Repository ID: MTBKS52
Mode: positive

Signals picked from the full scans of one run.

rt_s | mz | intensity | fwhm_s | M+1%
888 | 629.578 | 1.0e1 | 4 | -
888 | 566.555 | 4.1e1 | 3 | -
888 | 554.556 | 4.1e1 | 5 | -
888 | 650.644 | 2.2e1 | 5 | -
889 | 141.986 | 5.4e1 | 7 | -
889 | 506.478 | 4.8e1 | 6 | -
889 | 484.485 | 2.3e1 | 7 | -
889 | 672.646 | 2.2e1 | 5 | -
889 | 642.598 | 1.8e1 | 6 | -
889 | 688.653 | 1.5e1 | 4 | -
889 | 525.530 | 1.5e1 | 3 | -
889 | 114.072 | 1.0e1 | 4 | -
889 | 636.623 | 2.6e1 | 4 | -
889 | 470.464 | 2.5e1 | 10 | -
889 | 509.486 | 2.3e1 | 6 | -
889 | 521.478 | 2.0e1 | 4 | -
889 | 614.563 | 1.7e1 | 7 | -
889 | 158.960 | 1.3e1 | 4 | -
889 | 125.973 | 1.2e1 | 4 | -
889 | 282.905 | 9.5e0 | 6 | -
890 | 596.609 | 2.8e1 | 4 | -
890 | 456.453 | 2.1e1 | 14 | -
890 | 243.884 | 6.5e1 | 17 | -
890 | 482.471 | 4.2e1 | 11 | -
890 | 518.464 | 3.5e1 | 3 | -
890 | 496.480 | 3.5e1 | 4 | -
890 | 540.547 | 3.2e1 | 2 | -
890 | 634.615 | 2.8e1 | 4 | -
890 | 658.623 | 2.1e1 | 3 | -
890 | 313.905 | 1.6e1 | 4 | -
890 | 448.263 | 1.4e1 | 7 | -
890 | 479.446 | 1.1e1 | 5 | -
891 | 284.913 | 3.2e1 | 5 | -
891 | 579.567 | 2.7e1 | 2 | -
891 | 610.614 | 2.4e1 | 5 | -
891 | 158.965 | 2.1e1 | 6 | -
891 | 527.522 | 1.9e1 | 3 | -
891 | 183.965 | 1.8e1 | 10 | -
891 | 692.689 | 1.2e1 | 5 | -
891 | 145.956 | 4.5e1 | 13 | -
891 | 532.484 | 4.4e1 | 8 | -
891 | 606.595 | 4.0e1 | 9 | -
891 | 604.578 | 3.5e1 | 4 | -
891 | 525.523 | 2.4e1 | 6 | -
891 | 558.494 | 2.3e1 | 8 | -
891 | 497.490 | 2.0e1 | 5 | -
891 | 577.556 | 1.9e1 | 3 | -
891 | 466.259 | 1.4e1 | 5 | -
891 | 102.089 | 1.2e1 | 7 | -
892 | 141.981 | 5.4e1 | 3 | -
892 | 282.281 | 4.7e1 | 7 | -
892 | 538.524 | 3.7e1 | 10 | -
892 | 142.990 | 3.5e1 | 8 | -
892 | 620.615 | 3.1e1 | 8 | 52
892 | 137.962 | 2.4e1 | 6 | -
892 | 547.498 | 1.9e1 | 5 | -
892 | 125.968 | 1.2e1 | 5 | -
892 | 580.572 | 3.7e1 | 10 | 57
892 | 144.978 | 3.0e1 | 9 | -
892 | 561.511 | 2.1e1 | 4 | -
892 | 506.261 | 1.9e1 | 6 | -
892 | 673.626 | 1.4e1 | 4 | -
892 | 656.564 | 1.3e1 | 3 | -
893 | 480.453 | 3.8e1 | 11 | -
893 | 526.522 | 2.9e1 | 4 | -
893 | 544.487 | 2.8e1 | 5 | -
893 | 588.535 | 2.7e1 | 7 | -
893 | 539.196 | 2.4e1 | 4 | -
893 | 662.654 | 2.3e1 | 3 | -
893 | 617.565 | 2.0e1 | 4 | -
893 | 494.465 | 4.9e1 | 10 | -
893 | 518.479 | 3.1e1 | 5 | -
893 | 504.455 | 2.6e1 | 11 | -
893 | 638.642 | 2.5e1 | 7 | -
893 | 676.668 | 2.4e1 | 10 | -
893 | 623.632 | 2.1e1 | 5 | -
893 | 507.486 | 2.0e1 | 6 | -
893 | 454.450 | 1.7e1 | 5 | -
893 | 651.665 | 1.5e1 | 5 | -
893 | 601.550 | 1.1e1 | 3 | -
894 | 530.464 | 2.6e1 | 15 | -
894 | 481.443 | 1.7e1 | 7 | -
895 | 537.526 | 2.5e1 | 6 | -
895 | 539.526 | 2.2e1 | 6 | -
895 | 478.437 | 2.1e1 | 11 | -
895 | 527.232 | 1.0e1 | 4 | -
895 | 546.501 | 4.1e1 | 10 | -
895 | 101.008 | 2.0e1 | 7 | -
896 | 566.559 | 5.3e1 | 6 | -
896 | 592.579 | 4.3e1 | 17 | -
896 | 572.521 | 3.1e1 | 10 | -
896 | 570.485 | 1.8e1 | 7 | -
896 | 466.278 | 1.2e1 | 4 | -
896 | 550.524 | 4.9e1 | 5 | -
896 | 567.571 | 2.6e1 | 14 | -
896 | 313.908 | 2.0e1 | 5 | -
896 | 493.454 | 1.7e1 | 7 | -
896 | 659.630 | 1.2e1 | 5 | -
897 | 594.595 | 4.7e1 | 7 | -
897 | 518.465 | 3.5e1 | 3 | -
897 | 616.583 | 3.1e1 | 6 | -
897 | 241.885 | 2.8e1 | 3 | -
897 | 311.256 | 2.7e1 | 7 | -
897 | 313.265 | 2.0e1 | 3 | -
897 | 413.273 | 1.7e1 | 6 | -
897 | 555.562 | 1.6e1 | 5 | -
897 | 499.506 | 1.3e1 | 3 | -
898 | 478.445 | 2.6e1 | 4 | -
898 | 650.651 | 2.6e1 | 5 | -
898 | 563.530 | 2.4e1 | 6 | -
898 | 561.527 | 2.2e1 | 8 | -
898 | 178.991 | 2.1e1 | 6 | -
898 | 520.490 | 5.5e1 | 11 | -
898 | 480.461 | 4.1e1 | 11 | -
898 | 582.588 | 3.9e1 | 4 | -
898 | 492.466 | 3.8e1 | 6 | -
898 | 532.491 | 3.7e1 | 6 | -
898 | 568.568 | 3.0e1 | 6 | -
899 | 508.484 | 6.5e1 | 21 | -
899 | 536.518 | 5.7e1 | 12 | 53
899 | 548.513 | 5.6e1 | 5 | -
899 | 630.589 | 2.9e1 | 5 | -
899 | 702.681 | 2.0e1 | 5 | -
899 | 494.807 | 1.7e1 | 5 | -
899 | 625.657 | 1.5e1 | 8 | -
899 | 647.423 | 1.3e1 | 4 | -
899 | 284.913 | 3.7e1 | 18 | -
899 | 607.602 | 2.6e1 | 5 | -
899 | 167.988 | 1.0e1 | 5 | -
900 | 578.563 | 5.2e1 | 11 | -
900 | 141.953 | 3.7e1 | 4 | -
900 | 468.457 | 3.2e1 | 6 | -
900 | 551.534 | 2.7e1 | 10 | -
900 | 539.180 | 2.3e1 | 5 | -
900 | 651.668 | 1.5e1 | 5 | -
900 | 481.456 | 1.5e1 | 3 | -
900 | 485.487 | 1.3e1 | 6 | -
900 | 147.950 | 1.1e1 | 6 | -
900 | 580.573 | 4.2e1 | 3 | -
900 | 245.885 | 4.1e1 | 5 | -
900 | 610.623 | 3.7e1 | 6 | -
900 | 521.481 | 2.5e1 | 6 | -
900 | 595.607 | 2.2e1 | 5 | -
900 | 637.647 | 1.8e1 | 6 | -
900 | 631.603 | 1.8e1 | 3 | -
900 | 710.645 | 1.1e1 | 4 | -
900 | 355.278 | 1.1e1 | 5 | -
900 | 102.506 | 1.0e1 | 7 | -
901 | 646.622 | 3.5e1 | 6 | -
901 | 188.981 | 1.2e1 | 3 | -
901 | 141.960 | 5.0e1 | 6 | -
901 | 606.602 | 4.6e1 | 8 | -
901 | 596.621 | 3.7e1 | 7 | -
901 | 648.643 | 3.3e1 | 6 | 58
901 | 600.557 | 3.0e1 | 6 | -
901 | 658.632 | 2.8e1 | 9 | -
901 | 183.968 | 2.5e1 | 9 | -
902 | 186.978 | 6.6e1 | 8 | -
902 | 510.500 | 5.7e1 | 12 | -
902 | 512.514 | 4.4e1 | 5 | -
902 | 523.504 | 3.5e1 | 10 | -
902 | 593.577 | 2.4e1 | 5 | -
902 | 623.630 | 2.4e1 | 4 | -
902 | 125.971 | 2.0e1 | 5 | -
902 | 541.186 | 1.5e1 | 5 | -
902 | 314.907 | 1.3e1 | 4 | -
902 | 490.444 | 2.2e1 | 5 | -
902 | 519.464 | 2.1e1 | 5 | -
902 | 156.989 | 2.1e1 | 9 | -
902 | 185.989 | 2.0e1 | 9 | -
902 | 158.964 | 1.9e1 | 7 | -
902 | 716.686 | 1.1e1 | 4 | -
903 | 552.546 | 5.8e1 | 11 | -
903 | 564.549 | 5.4e1 | 2 | -
903 | 526.529 | 4.4e1 | 9 | -
903 | 624.632 | 3.8e1 | 4 | -
903 | 664.660 | 2.6e1 | 6 | -
903 | 672.654 | 2.5e1 | 4 | -
903 | 492.457 | 3.9e1 | 4 | -
903 | 447.253 | 3.6e1 | 14 | -
903 | 660.646 | 3.1e1 | 2 | -
903 | 537.507 | 3.0e1 | 4 | -
903 | 563.543 | 2.5e1 | 5 | -
903 | 163.995 | 1.4e1 | 5 | -
904 | 113.963 | 3.3e1 | 5 | -
904 | 644.615 | 3.0e1 | 17 | -
904 | 609.614 | 2.7e1 | 5 | -
904 | 453.785 | 2.6e1 | 4 | -
904 | 302.900 | 1.6e1 | 3 | -
904 | 554.561 | 5.6e1 | 15 | -
904 | 245.878 | 3.9e1 | 5 | -
904 | 241.885 | 2.5e1 | 9 | -
904 | 647.627 | 2.2e1 | 3 | -
904 | 452.419 | 1.9e1 | 12 | -
905 | 566.562 | 6.0e1 | 7 | -
905 | 165.991 | 5.0e1 | 33 | -
905 | 498.497 | 3.8e1 | 8 | -
905 | 544.486 | 3.6e1 | 10 | 39
905 | 507.261 | 3.2e1 | 4 | -
905 | 678.676 | 2.4e1 | 6 | -
905 | 483.461 | 2.2e1 | 7 | -
905 | 513.511 | 2.1e1 | 12 | -
905 | 659.641 | 1.5e1 | 5 | -
905 | 687.639 | 9.7e0 | 3 | -
905 | 115.965 | 6.6e1 | 39 | -
905 | 494.472 | 4.8e1 | 3 | -
905 | 618.590 | 4.6e1 | 12 | -
905 | 512.521 | 4.5e1 | 6 | -
905 | 521.483 | 2.6e1 | 7 | -
905 | 137.968 | 2.5e1 | 7 | -
905 | 103.956 | 2.1e1 | 6 | -
905 | 519.472 | 2.1e1 | 6 | -
905 | 689.648 | 2.0e1 | 7 | -
905 | 599.468 | 1.2e1 | 5 | -
906 | 524.513 | 6.3e1 | 15 | -
906 | 592.582 | 5.3e1 | 3 | -
906 | 546.501 | 4.7e1 | 8 | -
906 | 506.474 | 4.7e1 | 19 | -
906 | 568.577 | 4.3e1 | 4 | -
906 | 534.499 | 6.6e1 | 17 | -
906 | 538.529 | 6.5e1 | 13 | -
906 | 138.979 | 4.9e1 | 11 | -
906 | 447.244 | 2.7e1 | 4 | -
906 | 507.468 | 2.3e1 | 10 | -
906 | 633.614 | 2.0e1 | 7 | -
907 | 594.589 | 6.6e1 | 13 | -
907 | 532.480 | 5.1e1 | 5 | -
907 | 616.573 | 3.5e1 | 7 | -
907 | 549.525 | 3.3e1 | 6 | -
907 | 589.551 | 2.3e1 | 3 | -
907 | 514.523 | 2.0e1 | 5 | -
907 | 154.967 | 1.8e1 | 8 | -
907 | 442.446 | 1.6e1 | 6 | -
907 | 111.279 | 1.5e1 | 7 | -
907 | 101.508 | 4.5e1 | 38 | -
907 | 511.504 | 3.9e1 | 10 | -
907 | 610.626 | 3.6e1 | 6 | -
907 | 565.562 | 3.6e1 | 4 | -
907 | 478.437 | 3.0e1 | 4 | -
907 | 688.672 | 2.1e1 | 7 | -
907 | 555.568 | 2.1e1 | 3 | -
908 | 578.557 | 6.1e1 | 8 | -
908 | 646.621 | 4.2e1 | 6 | -
908 | 554.424 | 2.3e1 | 7 | -
908 | 125.977 | 2.1e1 | 6 | -
908 | 541.200 | 2.1e1 | 8 | -
908 | 687.653 | 2.1e1 | 5 | -
908 | 399.304 | 1.4e1 | 11 | -
908 | 110.519 | 1.2e1 | 6 | -
908 | 496.483 | 6.5e1 | 20 | -
908 | 622.626 | 4.7e1 | 6 | -
908 | 506.467 | 4.5e1 | 3 | -
908 | 650.650 | 4.2e1 | 8 | -
908 | 539.533 | 3.3e1 | 5 | -
908 | 527.235 | 2.0e1 | 7 | -
909 | 137.964 | 2.8e1 | 14 | -
909 | 569.565 | 2.7e1 | 4 | -
909 | 494.814 | 2.5e1 | 5 | -
909 | 100.961 | 2.5e1 | 13 | -
909 | 481.464 | 2.2e1 | 11 | -
909 | 111.275 | 1.6e1 | 5 | -
909 | 561.512 | 2.6e1 | 11 | -
909 | 637.646 | 2.3e1 | 4 | -
909 | 464.423 | 2.1e1 | 7 | -
909 | 612.539 | 1.7e1 | 5 | -
910 | 540.546 | 6.3e1 | 8 | 37
910 | 576.549 | 5.6e1 | 15 | -
910 | 579.558 | 3.3e1 | 7 | -
910 | 117.959 | 2.9e1 | 12 | -
910 | 726.663 | 1.0e1 | 6 | -
910 | 662.654 | 3.4e1 | 3 | -
910 | 497.487 | 2.8e1 | 9 | -
910 | 483.468 | 1.8e1 | 4 | -
911 | 590.562 | 6.1e1 | 7 | -
911 | 602.559 | 4.6e1 | 4 | -
911 | 113.966 | 3.7e1 | 20 | -
911 | 674.660 | 3.5e1 | 3 | 43
911 | 558.503 | 3.3e1 | 7 | -
911 | 468.450 | 3.1e1 | 9 | -
911 | 607.599 | 2.9e1 | 5 | -
911 | 533.490 | 2.3e1 | 4 | -
911 | 490.437 | 2.2e1 | 8 | -
911 | 124.963 | 1.7e1 | 11 | -
911 | 457.349 | 1.2e1 | 4 | -
911 | 149.935 | 1.2e1 | 5 | -
911 | 110.019 | 5.7e1 | 46 | -
911 | 592.569 | 4.7e1 | 5 | -
911 | 537.518 | 3.3e1 | 3 | -
911 | 583.601 | 2.6e1 | 13 | -
911 | 631.601 | 2.0e1 | 5 | -
911 | 689.681 | 1.5e1 | 4 | -
911 | 657.602 | 1.3e1 | 5 | -
912 | 690.678 | 2.8e1 | 4 | -
912 | 156.992 | 2.3e1 | 6 | -
912 | 652.660 | 2.2e1 | 4 | -
912 | 527.241 | 2.0e1 | 3 | -
912 | 645.595 | 1.7e1 | 5 | -
912 | 163.987 | 1.6e1 | 8 | -
912 | 178.993 | 1.5e1 | 6 | -
912 | 188.980 | 1.3e1 | 6 | -
912 | 627.558 | 1.2e1 | 4 | -
912 | 243.883 | 6.4e1 | 4 | -
912 | 465.261 | 3.5e1 | 4 | -
912 | 572.523 | 3.5e1 | 6 | -
912 | 284.910 | 3.0e1 | 5 | -
912 | 495.485 | 2.5e1 | 6 | -
912 | 625.633 | 1.9e1 | 5 | -
912 | 167.987 | 1.8e1 | 9 | -
912 | 705.691 | 1.4e1 | 4 | -
913 | 608.611 | 6.0e1 | 7 | 52
913 | 591.573 | 3.6e1 | 5 | -
913 | 614.567 | 3.5e1 | 6 | -
913 | 256.907 | 3.0e1 | 6 | -
913 | 154.974 | 2.3e1 | 12 | -
913 | 718.710 | 1.7e1 | 4 | -
913 | 519.460 | 1.5e1 | 4 | -
913 | 596.602 | 5.2e1 | 4 | -
913 | 138.978 | 4.7e1 | 25 | -
913 | 579.569 | 4.1e1 | 3 | -
913 | 484.493 | 3.9e1 | 3 | -
913 | 504.452 | 3.1e1 | 10 | -
913 | 103.956 | 2.4e1 | 7 | -
914 | 369.294 | 4.7e1 | 5 | -
914 | 628.589 | 2.8e1 | 8 | -
914 | 224.988 | 2.2e1 | 3 | -
914 | 102.506 | 1.9e1 | 12 | -
914 | 582.590 | 6.0e1 | 11 | -
914 | 600.550 | 3.7e1 | 9 | -
914 | 584.595 | 3.0e1 | 4 | -
914 | 637.648 | 2.6e1 | 4 | -
914 | 598.525 | 2.5e1 | 5 | -
915 | 546.502 | 6.4e1 | 16 | -
915 | 243.887 | 6.4e1 | 22 | -
915 | 634.626 | 6.0e1 | 17 | -
915 | 525.522 | 3.7e1 | 11 | -
915 | 559.497 | 2.4e1 | 5 | -
915 | 704.694 | 2.2e1 | 6 | -
915 | 158.958 | 1.5e1 | 4 | -
915 | 124.966 | 1.4e1 | 3 | -
915 | 622.625 | 5.8e1 | 7 | 53
915 | 604.575 | 5.4e1 | 3 | -
915 | 507.274 | 5.3e1 | 4 | -
915 | 577.549 | 4.4e1 | 4 | -
915 | 498.499 | 4.1e1 | 6 | -
915 | 117.963 | 2.8e1 | 6 | -
915 | 100.956 | 2.4e1 | 13 | -
915 | 495.478 | 2.4e1 | 4 | -
916 | 568.581 | 6.1e1 | 6 | -
916 | 630.593 | 4.4e1 | 11 | -
916 | 666.659 | 3.0e1 | 5 | -
916 | 597.617 | 2.1e1 | 6 | -
916 | 570.604 | 1.8e1 | 5 | -
916 | 101.968 | 1.6e1 | 6 | -
916 | 679.690 | 1.3e1 | 5 | -
916 | 568.571 | 5.8e1 | 4 | -
916 | 605.581 | 3.7e1 | 4 | -
916 | 649.639 | 3.0e1 | 8 | -
916 | 642.604 | 2.5e1 | 4 | -
916 | 465.259 | 2.4e1 | 5 | -
916 | 629.584 | 1.8e1 | 5 | -
916 | 529.542 | 1.2e1 | 6 | -
917 | 145.957 | 6.4e1 | 26 | -
917 | 574.530 | 6.2e1 | 4 | 42
917 | 540.552 | 6.2e1 | 7 | -
917 | 494.469 | 5.3e1 | 8 | -
917 | 482.474 | 5.1e1 | 11 | -
917 | 471.334 | 4.6e1 | 7 | -
917 | 662.648 | 3.9e1 | 6 | -
917 | 313.908 | 3.7e1 | 10 | -
917 | 513.524 | 2.1e1 | 5 | -
917 | 486.486 | 1.5e1 | 4 | -
917 | 476.428 | 1.2e1 | 8 | -
917 | 454.795 | 1.1e1 | 5 | -
917 | 560.516 | 6.3e1 | 24 | 49
917 | 506.476 | 5.5e1 | 7 | -
917 | 636.638 | 5.2e1 | 7 | -
917 | 588.539 | 4.7e1 | 6 | -
917 | 532.490 | 4.6e1 | 12 | -
917 | 471.327 | 4.5e1 | 7 | -
917 | 616.583 | 4.5e1 | 11 | -
917 | 101.010 | 4.0e1 | 31 | -
917 | 553.553 | 3.6e1 | 18 | -
917 | 573.520 | 2.4e1 | 6 | -
917 | 756.711 | 1.1e1 | 5 | -
918 | 142.992 | 5.0e1 | 26 | -
918 | 454.431 | 2.0e1 | 5 | -
918 | 527.224 | 1.8e1 | 7 | -
918 | 468.457 | 3.4e1 | 11 | -
918 | 674.657 | 3.0e1 | 6 | -
918 | 684.648 | 2.6e1 | 6 | -
918 | 499.505 | 2.3e1 | 5 | -
918 | 101.965 | 1.8e1 | 12 | -
918 | 136.020 | 1.4e1 | 6 | -
919 | 618.591 | 5.7e1 | 13 | -
919 | 549.515 | 4.4e1 | 11 | -
919 | 644.615 | 4.3e1 | 12 | -
919 | 664.669 | 4.2e1 | 6 | -
919 | 484.482 | 4.1e1 | 6 | -
919 | 660.644 | 3.9e1 | 10 | -
919 | 686.654 | 2.9e1 | 4 | -
